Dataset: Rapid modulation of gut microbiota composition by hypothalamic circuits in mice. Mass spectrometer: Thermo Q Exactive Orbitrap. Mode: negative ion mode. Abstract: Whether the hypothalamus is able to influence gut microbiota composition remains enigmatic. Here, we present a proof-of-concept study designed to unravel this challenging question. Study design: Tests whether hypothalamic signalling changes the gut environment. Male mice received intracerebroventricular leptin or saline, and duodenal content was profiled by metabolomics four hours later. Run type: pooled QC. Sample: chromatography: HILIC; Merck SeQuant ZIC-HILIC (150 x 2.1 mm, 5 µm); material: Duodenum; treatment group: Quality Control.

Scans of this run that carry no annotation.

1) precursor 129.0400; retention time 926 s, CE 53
strong (>30%): 84.9437 91.5131 91.9895 96.4441 108.6212
medium (5-30%): 53.2615

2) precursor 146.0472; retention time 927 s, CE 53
strong (>30%): 60.5655 61.9881 65.2334 78.3502 109.5811 118.3123 123.6216

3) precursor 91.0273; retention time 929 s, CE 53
strong (>30%): 57.8953 65.0140 73.9245

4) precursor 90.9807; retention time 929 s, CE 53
strong (>30%): 51.8226 54.4766 59.0047

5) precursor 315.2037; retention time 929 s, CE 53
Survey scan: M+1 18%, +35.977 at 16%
strong (>30%): 60.0781 133.0526 177.1177 200.1681 291.3632

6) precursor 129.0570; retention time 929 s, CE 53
strong (>30%): 60.4124 84.5257 84.9436 91.9901
medium (5-30%): 63.6864 70.1684

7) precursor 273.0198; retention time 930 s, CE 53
strong (>30%): 68.9961 69.0513 75.9236 89.0250 96.1351 128.1427 167.8867

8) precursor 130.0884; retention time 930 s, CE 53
strong (>30%): 61.9883
medium (5-30%): 60.0316 91.9910 113.8933 125.0211

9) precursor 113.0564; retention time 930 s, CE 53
strong (>30%): 68.9958
weak (<5%): 91.9897 102.1124 113.0569

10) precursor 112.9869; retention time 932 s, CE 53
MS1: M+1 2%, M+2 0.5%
strong (>30%): 68.9958
weak (<5%): 112.9875

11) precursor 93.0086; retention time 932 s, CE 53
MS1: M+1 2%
strong (>30%): 52.9941 57.5252 59.6535 65.0147 73.8006 93.0102

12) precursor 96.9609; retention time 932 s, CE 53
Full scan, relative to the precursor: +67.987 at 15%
strong (>30%): 79.9577 96.9610
medium (5-30%): 78.9594
weak (<5%): 91.9884 91.9930 94.0078

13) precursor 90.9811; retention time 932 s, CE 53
strong (>30%): 50.8502 55.1807 61.5996 62.8652 69.6319 71.3782 71.3998 77.3275

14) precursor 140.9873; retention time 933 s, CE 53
strong (>30%): 51.2539 57.2748 57.8486 67.9371 72.9640 74.3069 87.8136

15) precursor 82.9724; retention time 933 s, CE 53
strong (>30%): 51.0809 55.0029

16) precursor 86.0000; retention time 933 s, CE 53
strong (>30%): 86.0001
medium (5-30%): 56.0741 58.9062 71.0255

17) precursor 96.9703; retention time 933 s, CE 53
strong (>30%): 78.9594 79.9578
weak (<5%): 57.9840 59.0855

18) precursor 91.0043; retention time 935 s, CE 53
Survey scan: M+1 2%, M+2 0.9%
strong (>30%): 57.5112 89.0578

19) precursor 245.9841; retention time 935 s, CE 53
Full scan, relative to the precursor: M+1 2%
strong (>30%): 61.9883
weak (<5%): 50.0813 54.1267 67.4630 121.0301 154.4454 156.5197 162.7629 186.5287

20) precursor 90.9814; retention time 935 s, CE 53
strong (>30%): 53.9980 55.8425 58.8022 67.8855 74.9264

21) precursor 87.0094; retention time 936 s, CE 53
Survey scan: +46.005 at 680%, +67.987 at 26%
strong (>30%): 60.6250

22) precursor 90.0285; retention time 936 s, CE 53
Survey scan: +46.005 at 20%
strong (>30%): 77.4032 90.0286

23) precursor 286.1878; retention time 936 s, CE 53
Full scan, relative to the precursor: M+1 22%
strong (>30%): 54.6911 55.7311 55.7547 65.8920 77.1464 100.2960 141.5765 174.2277

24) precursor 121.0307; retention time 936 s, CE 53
strong (>30%): 50.1714 71.7026 121.0308
medium (5-30%): 52.0415

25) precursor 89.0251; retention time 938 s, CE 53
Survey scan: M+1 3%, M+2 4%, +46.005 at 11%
strong (>30%): 89.0251
weak (<5%): 50.5258 55.9732 75.2334 87.0089

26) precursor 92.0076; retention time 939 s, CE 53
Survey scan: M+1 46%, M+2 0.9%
strong (>30%): 54.9878 58.8998 62.3171 62.9570 65.2169 90.2538

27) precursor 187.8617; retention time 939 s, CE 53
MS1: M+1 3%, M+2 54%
strong (>30%): 61.9883 141.8692 159.8805
medium (5-30%): 63.9233 91.9907

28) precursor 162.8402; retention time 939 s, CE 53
strong (>30%): 162.8405
medium (5-30%): 56.0488 66.1505 78.5393

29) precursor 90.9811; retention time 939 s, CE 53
strong (>30%): 51.9096 51.9378 56.9844 64.9917 66.9300 75.9349 78.0180 78.0457 78.0616 80.8987 81.9972 83.0187 85.0107

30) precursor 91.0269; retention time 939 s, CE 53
strong (>30%): 52.4428 58.4071 72.9936

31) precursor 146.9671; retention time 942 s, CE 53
strong (>30%): 61.9883

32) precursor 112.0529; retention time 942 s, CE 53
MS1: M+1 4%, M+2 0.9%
strong (>30%): 112.0530
weak (<5%): 60.2537 63.9057 91.9920 92.3727

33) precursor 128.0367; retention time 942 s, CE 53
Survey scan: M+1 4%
strong (>30%): 128.0368
medium (5-30%): 91.9912
weak (<5%): 62.7818

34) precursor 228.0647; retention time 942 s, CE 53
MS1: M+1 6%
strong (>30%): 78.9593
medium (5-30%): 51.3648 52.1605 52.9392 54.6525 71.3675 72.2562 85.9008 117.6669 129.2002 148.3779

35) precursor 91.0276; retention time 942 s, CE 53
strong (>30%): 51.7666 52.5785 58.0901 74.6765 82.3222 87.2436 88.6907

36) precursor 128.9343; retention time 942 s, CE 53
strong (>30%): 84.9437 91.9927
medium (5-30%): 60.4094 62.1069 63.3093 64.2485 70.0172 118.6521

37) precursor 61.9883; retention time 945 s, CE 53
strong (>30%): 61.9884

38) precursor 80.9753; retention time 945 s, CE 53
strong (>30%): 50.0613 54.0032 60.8936 60.9185 61.0052 65.8969 68.0949 69.0391 71.0339 72.8803 74.0618 75.0853

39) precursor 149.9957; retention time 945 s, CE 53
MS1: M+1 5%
strong (>30%): 91.9914

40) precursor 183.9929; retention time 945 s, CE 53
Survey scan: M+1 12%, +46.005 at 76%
strong (>30%): 68.9958 69.9992
medium (5-30%): 69.9116 113.9903 144.1803
